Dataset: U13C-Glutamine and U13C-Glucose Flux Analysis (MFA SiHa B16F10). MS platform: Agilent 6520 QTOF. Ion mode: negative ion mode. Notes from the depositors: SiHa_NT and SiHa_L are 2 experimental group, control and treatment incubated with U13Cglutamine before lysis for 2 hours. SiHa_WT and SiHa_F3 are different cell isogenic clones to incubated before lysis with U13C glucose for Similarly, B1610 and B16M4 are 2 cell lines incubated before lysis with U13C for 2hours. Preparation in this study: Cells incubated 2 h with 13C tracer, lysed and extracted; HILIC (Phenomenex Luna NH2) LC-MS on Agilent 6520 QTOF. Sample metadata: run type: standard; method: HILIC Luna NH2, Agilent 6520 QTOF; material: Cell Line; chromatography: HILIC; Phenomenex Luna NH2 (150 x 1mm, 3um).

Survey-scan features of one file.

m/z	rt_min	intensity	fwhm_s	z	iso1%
233.930	17.56	4.1e3	39	-	-
286.917	17.58	3.7e3	88	-	-
234.925	17.71	5.4e3	79	-	-
265.009	17.73	2.6e3	109	-	-
196.911	17.81	2.9e3	47	-	-
116.934	17.85	3.1e3	19	-	-
177.044	17.85	2.8e3	92	-	-
176.902	17.86	3.4e3	8	-	-
195.911	17.86	3.1e3	16	-	-
194.912	17.88	2.0e4	20	-	-
272.888	17.90	5.5e3	15	-	-
440.032	17.90	4.6e3	19	1	20
274.886	17.90	4.1e3	102	-	-
362.056	17.93	3.9e4	20	1	15
195.039	17.93	4.1e3	146	1	14
233.929	18.01	4.2e3	28	-	-
264.015	18.03	3.7e3	10	-	-
193.061	18.21	2.6e3	76	-	-
197.001	18.23	3.2e3	77	-	-
156.951	18.26	4.9e3	110	-	-
311.907	18.26	2.8e3	27	-	-
174.064	18.33	3.4e3	289	-	-
232.930	18.36	2.9e4	82	-	-
514.951	18.36	2.8e3	90	-	-
371.873	18.38	2.7e3	87	-	-
264.013	18.40	4.2e3	160	-	-
258.928	18.43	4.1e3	37	-	-
253.026	18.46	4.2e3	139	-	-
285.105	18.46	3.0e3	13	-	-
275.022	18.50	1.7e4	19	1	10
338.902	18.50	2.8e3	88	-	-
177.044	18.53	3.2e3	24	-	-
275.111	18.55	3.8e3	104	-	-
764.052	18.58	2.5e3	22	1	36
372.973	18.60	2.8e3	34	-	-
742.070	18.61	2.7e4	22	1	28
194.941	18.61	2.7e3	38	-	-
309.512	18.63	1.2e4	22	2	24
620.023	18.63	8.5e3	21	1	22
285.106	18.63	2.8e3	7	-	-
